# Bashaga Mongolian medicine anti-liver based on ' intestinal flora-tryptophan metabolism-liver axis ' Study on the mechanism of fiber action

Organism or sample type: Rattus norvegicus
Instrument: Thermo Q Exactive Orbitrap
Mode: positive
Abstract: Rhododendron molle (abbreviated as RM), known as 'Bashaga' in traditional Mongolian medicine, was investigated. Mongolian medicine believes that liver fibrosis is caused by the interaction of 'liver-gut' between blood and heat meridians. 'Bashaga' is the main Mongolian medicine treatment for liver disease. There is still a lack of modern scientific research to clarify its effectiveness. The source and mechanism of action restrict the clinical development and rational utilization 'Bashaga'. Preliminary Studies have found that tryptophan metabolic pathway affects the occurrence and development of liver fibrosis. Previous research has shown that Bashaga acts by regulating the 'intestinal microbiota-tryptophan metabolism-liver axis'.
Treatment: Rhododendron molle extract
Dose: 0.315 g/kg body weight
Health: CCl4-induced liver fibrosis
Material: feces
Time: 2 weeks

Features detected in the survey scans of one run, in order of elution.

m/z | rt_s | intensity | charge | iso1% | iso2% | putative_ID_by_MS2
139.9634 | 4 | 6.3e6 | - | - | - |
276.8966 | 4 | 3.5e6 | - | - | - |
157.9739 | 4 | 2.9e6 | - | - | - |
128.9510 | 26 | 4.1e6 | - | - | - |
200.2373 | 43 | 3.8e6 | 1 | 13 | - |
128.9510 | 45 | 3.5e6 | - | - | - |
113.9640 | 61 | 2.1e7 | - | - | - |
128.9510 | 61 | 3.1e6 | - | - | - |
125.9864 | 67 | 8.5e6 | 1 | 6 | - |
146.1652 | 67 | 7.6e6 | 1 | 6 | - |
218.9836 | 69 | 7.3e7 | 1 | 24 | 27 |
200.9730 | 69 | 2.2e7 | 1 | 22 | 25 |
232.9229 | 69 | 1.2e7 | 1 | 17 | 13 |
123.0406 | 69 | 6.2e6 | 1 | 5 | 15 |
250.9334 | 69 | 4.8e6 | 1 | 18 | 15 |
118.0352 | 69 | 3.5e6 | 1 | 14 | 21 |
286.9583 | 69 | 3.5e6 | 1 | 33 | 44 |
128.0195 | 71 | 2.6e8 | 1 | 3 | 15 |
110.0091 | 71 | 1.6e8 | 1 | 3 | 14 |
151.0353 | 71 | 3.9e7 | 1 | 4 | 15 |
241.9995 | 71 | 3.4e7 | 1 | 21 | 26 |
129.0202 | 71 | 3.2e7 | 1 | 9 | 7 |
111.0099 | 71 | 2.0e7 | 1 | 7 | 3 |
105.0037 | 71 | 1.9e7 | 1 | 13 | 17 |
100.0249 | 71 | 1.8e7 | 1 | 2 | 19 |
146.0299 | 71 | 1.8e7 | 1 | 4 | 14 |
216.9507 | 71 | 1.5e7 | 1 | 9 | 13 |
125.9865 | 71 | 1.4e7 | 1 | 4 | - |
234.9611 | 71 | 7.5e6 | 1 | 10 | 19 |
255.9388 | 71 | 7.4e6 | 1 | 15 | 12 |
223.9889 | 71 | 6.5e6 | 1 | 24 | 25 |
143.9969 | 71 | 4.5e6 | - | - | - |
152.0361 | 71 | 4.2e6 | 1 | 15 | - |
132.9983 | 71 | 3.9e6 | 1 | 11 | 17 |
273.9493 | 71 | 3.8e6 | 1 | 17 | 18 |
102.9707 | 71 | 3.5e6 | - | - | - |
198.9401 | 71 | 3.4e6 | 1 | 11 | 13 |
147.1129 | 75 | 2.0e7 | - | - | - |
130.0864 | 75 | 1.2e7 | - | - | - |
100.0249 | 75 | 4.4e6 | 1 | 10 | 77 |
189.1599 | 80 | 4.0e6 | - | - | - | Nepsilon,nepsilon,nepsilon-trimethyllysine, C9H20N2O2 [M+H]+
209.1286 | 80 | 3.2e6 | 1 | 13 | - | C11H17N2O2+
104.1075 | 86 | 2.3e7 | 1 | 6 | - |
319.1612 | 86 | 4.1e6 | 1 | 11 | - |
273.1445 | 86 | 3.0e6 | 1 | 12 | - | C12H21N2O5+
120.0659 | 88 | 5.8e6 | - | - | - | C4H10NO3+
255.1452 | 88 | 5.6e6 | 1 | 11 | - | C11H19N4O3+
203.0527 | 88 | 5.5e6 | - | - | - |
131.9300 | 88 | 3.4e6 | - | - | - |
152.0708 | 88 | 3.3e6 | - | - | - | C8H10NO2+
169.0973 | 88 | 3.1e6 | - | - | - |
148.0606 | 90 | 5.0e7 | 1 | 5 | 1 | C5H9NO4 [M+H]+
130.0501 | 90 | 1.8e7 | 1 | 5 | - |
280.9955 | 90 | 6.1e6 | 1 | 8 | 7 |
102.0555 | 90 | 2.8e6 | - | - | - |
159.0766 | 93 | 2.9e7 | 1 | 6 | - |
176.1031 | 93 | 2.5e7 | 1 | 6 | 7 | Citrulline, C6H13N3O3 [M+H]+
148.0969 | 93 | 6.5e6 | 1 | 6 | - |
118.0866 | 93 | 5.4e6 | - | - | - |
174.9690 | 93 | 3.1e6 | - | - | - |
162.1126 | 95 | 2.6e7 | 1 | 7 | - |
250.9849 | 95 | 1.5e7 | 1 | 5 | 6 |
112.0510 | 95 | 6.5e6 | - | - | - |
265.1118 | 95 | 5.8e6 | 1 | 12 | - |
160.0969 | 95 | 4.0e6 | 1 | 9 | - |
192.9795 | 99 | 6.7e6 | - | - | - |
225.1233 | 99 | 6.4e6 | 1 | 11 | - | C11H17N2O3+
132.1021 | 101 | 1.2e8 | 1 | 6 | - | C6H14NO2+
116.0709 | 101 | 2.3e7 | - | - | - | C5H10NO2+
146.1176 | 101 | 4.1e6 | - | - | - |
204.0868 | 101 | 3.7e6 | 1 | 9 | - | C8H14NO5+
138.0550 | 103 | 6.1e6 | 1 | 7 | - | C7H8NO2+
148.1332 | 105 | 3.0e8 | 1 | 8 | - | C7H18NO2+
141.0659 | 105 | 3.5e7 | 1 | 7 | - |
212.1030 | 105 | 1.5e7 | - | - | - |
144.1020 | 105 | 1.3e7 | - | - | - |
189.1234 | 105 | 8.3e6 | 1 | 8 | - |
245.1132 | 105 | 3.8e6 | - | - | - | C10H16N2O5 [M+H]+
160.1332 | 105 | 3.0e6 | - | - | - |
141.9587 | 131 | 1.1e8 | 1 | 3 | 4 |
159.9693 | 131 | 4.5e7 | 1 | 3 | 8 |
139.9634 | 131 | 6.9e6 | 1 | 3 | 11 |
212.1030 | 131 | 6.5e6 | 1 | 10 | - |
131.9744 | 131 | 5.2e6 | 1 | 2 | - |
264.8728 | 131 | 4.9e6 | 1 | 4 | - |
128.9510 | 131 | 3.9e6 | 1 | 2 | - |
130.9666 | 131 | 3.5e6 | 1 | 2 | 5 |
200.9724 | 131 | 3.2e6 | 1 | 8 | 2 |
118.9429 | 131 | 2.9e6 | - | - | - |
157.9740 | 131 | 2.8e6 | - | - | - |
118.0866 | 135 | 1.1e7 | 1 | 5 | - |
160.1333 | 145 | 3.6e6 | 1 | 8 | - |
141.0660 | 145 | 3.0e6 | - | - | - |
136.0619 | 147 | 2.7e7 | 1 | 5 | - | C5H6N5+
152.0568 | 147 | 4.7e6 | - | - | - | C5H6N5O+
186.0874 | 147 | 4.3e6 | - | - | - | C7H12N3O3+
231.1703 | 147 | 3.1e6 | 1 | 12 | - |
113.0350 | 150 | 1.2e7 | - | - | - |
212.9594 | 150 | 5.1e6 | - | - | - |
184.9645 | 150 | 2.8e6 | - | - | - |
124.0395 | 156 | 5.2e7 | 1 | 7 | - | C6H6NO2+
182.9853 | 156 | 1.1e7 | 1 | 4 | - |
150.0584 | 156 | 1.1e7 | - | - | - | C5H11NO2S [M+H]+
155.0815 | 156 | 8.9e6 | 1 | 8 | - | C7H11N2O2+
131.9744 | 156 | 5.0e6 | - | - | - |
133.0319 | 156 | 4.6e6 | 1 | 6 | 5 |
158.9615 | 156 | 4.2e6 | - | - | - |
139.0503 | 158 | 1.4e7 | 1 | 6 | - | Urocanic acid, C6H6N2O2 [M+H]+
128.9510 | 160 | 3.2e6 | - | - | - |
137.0459 | 164 | 6.4e7 | 1 | 5 | - |
160.1333 | 164 | 4.4e7 | 1 | 9 | - | C8H18NO2+
204.1344 | 164 | 3.0e7 | 1 | 8 | 4 | C8H18N3O3+
166.0725 | 164 | 3.0e7 | - | - | - | 7-MeG, C6H7N5O [M+H]+
153.0408 | 164 | 2.9e7 | 1 | 4 | - |
230.1864 | 164 | 1.6e7 | 1 | 10 | - |
176.1282 | 164 | 1.4e7 | 1 | 8 | - |
260.1242 | 164 | 3.8e6 | - | - | - |
192.1596 | 164 | 3.7e6 | - | - | - |
299.1601 | 164 | 3.3e6 | - | - | - |
200.1031 | 164 | 3.0e6 | - | - | - |
156.0656 | 164 | 2.8e6 | - | - | - |
182.0814 | 166 | 1.8e7 | 1 | 10 | - | Tyrosine, C9H11NO3 [M+H]+
136.0758 | 166 | 8.9e6 | 1 | 8 | - |
165.0548 | 166 | 6.0e6 | - | - | - |
136.0619 | 166 | 4.4e6 | - | - | - |
252.1091 | 166 | 3.9e6 | - | - | - | C10H14N5O3+
267.1340 | 166 | 2.9e6 | - | - | - | C13H19N2O4+
196.0970 | 168 | 3.8e7 | 1 | 10 | - | C10H14NO3+
152.0568 | 168 | 5.7e6 | - | - | - |
174.1239 | 168 | 5.4e6 | - | - | - |
434.1891 | 168 | 5.1e6 | 1 | 16 | - |
276.1078 | 168 | 5.0e6 | 1 | 11 | - |
209.1286 | 168 | 4.7e6 | 1 | 9 | - |
230.1136 | 168 | 3.8e6 | - | - | - |
239.1391 | 168 | 3.2e6 | 1 | 8 | - |
132.1021 | 170 | 6.3e7 | 1 | 6 | - |
184.0606 | 170 | 1.0e7 | 1 | 9 | - |
150.0915 | 170 | 5.6e6 | - | - | - |
166.0501 | 170 | 3.0e6 | - | - | - |
174.1491 | 172 | 7.1e6 | - | - | - |
127.0505 | 172 | 5.5e6 | - | - | - | Thymine, C5H6N2O2 [M+H]+
210.1126 | 172 | 4.3e6 | 1 | 12 | - | C11H16NO3+
269.1496 | 172 | 2.7e6 | 1 | 15 | - |
113.9641 | 174 | 3.6e7 | 1 | 2 | 3 |
167.0566 | 174 | 7.7e6 | - | - | - |
120.0811 | 177 | 4.2e7 | 1 | 9 | - | C8H10N+
226.1075 | 177 | 1.6e7 | 1 | 12 | - | C11H16NO4+
158.0814 | 177 | 9.1e6 | - | - | - | C7H12NO3+
223.1442 | 177 | 6.2e6 | 1 | 14 | - |
166.0864 | 179 | 3.4e7 | 1 | 9 | - | Phenylalanine, C9H11NO2 [M+H]+
220.1181 | 181 | 8.8e6 | 1 | 9 | - | C9H18NO5+
346.1650 | 181 | 3.3e6 | - | - | - |
271.1653 | 183 | 1.5e7 | 1 | 13 | - |
255.1340 | 183 | 2.8e6 | 1 | 13 | - | C12H19N2O4+
295.1654 | 185 | 9.5e6 | 1 | 14 | - |
162.0551 | 185 | 8.1e6 | 1 | 8 | - | C9H8NO2+
208.0607 | 185 | 5.7e6 | - | - | - | C10H10NO4+
240.1232 | 185 | 3.7e6 | - | - | - | C12H18NO4+
188.0708 | 187 | 1.3e7 | 1 | 12 | - |
205.0974 | 187 | 4.6e6 | - | - | - | Tryptophan, C11H12N2O2 [M+H]+
310.1472 | 189 | 8.5e6 | 1 | 17 | 4 |
325.1759 | 189 | 7.5e6 | 1 | 20 | - |
197.1287 | 189 | 3.0e6 | - | - | - | C10H17N2O2+
330.1197 | 194 | 3.2e6 | - | - | - |
258.2064 | 198 | 6.1e6 | 1 | 14 | - |
172.5201 | 198 | 2.9e6 | - | - | - |
208.0605 | 200 | 3.4e7 | 1 | 10 | - | C10H10NO4+
122.0967 | 200 | 1.7e7 | 1 | 9 | - | C8H12N+
162.0550 | 200 | 1.1e7 | 1 | 9 | - | C9H8NO2+
231.1128 | 200 | 2.8e6 | 1 | 13 | - |
154.9903 | 202 | 3.1e7 | 1 | 4 | - |
439.1863 | 202 | 4.0e6 | 1 | 28 | - |
130.1592 | 205 | 2.3e8 | 1 | 9 | - |
110.0205 | 205 | 1.9e7 | - | - | - |
235.1693 | 207 | 7.1e6 | 1 | 16 | - |
306.1910 | 207 | 5.5e6 | - | - | - | C14H28NO6+
336.2379 | 207 | 4.8e6 | 1 | 16 | - | C16H34NO6+
223.1693 | 207 | 4.0e6 | 1 | 17 | - | C14H23O2+
253.1798 | 207 | 3.5e6 | - | - | - |
518.4316 | 207 | 2.9e6 | 1 | 37 | - |
135.1170 | 209 | 8.4e6 | - | - | - |
227.1278 | 209 | 6.1e6 | - | - | - |
365.2323 | 209 | 5.2e6 | 1 | 20 | - |
195.1381 | 209 | 4.7e6 | 1 | 13 | - | C12H19O2+
163.1118 | 209 | 4.3e6 | - | - | - |
179.0704 | 209 | 4.2e6 | 1 | 12 | - | C10H11O3+
191.1067 | 209 | 4.0e6 | - | - | - |
340.0842 | 209 | 3.9e6 | - | - | - |
326.1049 | 209 | 3.8e6 | - | - | - |
209.1173 | 209 | 3.6e6 | - | - | - |
437.1705 | 209 | 3.2e6 | - | - | - |
121.1015 | 209 | 3.1e6 | - | - | - |
213.1486 | 209 | 3.0e6 | - | - | - |
340.2596 | 211 | 4.2e6 | - | - | - |
468.3069 | 211 | 3.8e6 | 1 | 30 | - |
396.8016 | 213 | 6.1e6 | 2 | 61 | - |
198.1279 | 213 | 5.8e6 | - | - | - | C14H16N+
192.0656 | 213 | 4.7e6 | - | - | - | C10H10NO3+
453.3435 | 213 | 4.1e6 | 2 | 58 | - |
193.1225 | 213 | 3.5e6 | 1 | 13 | - | C12H17O2+
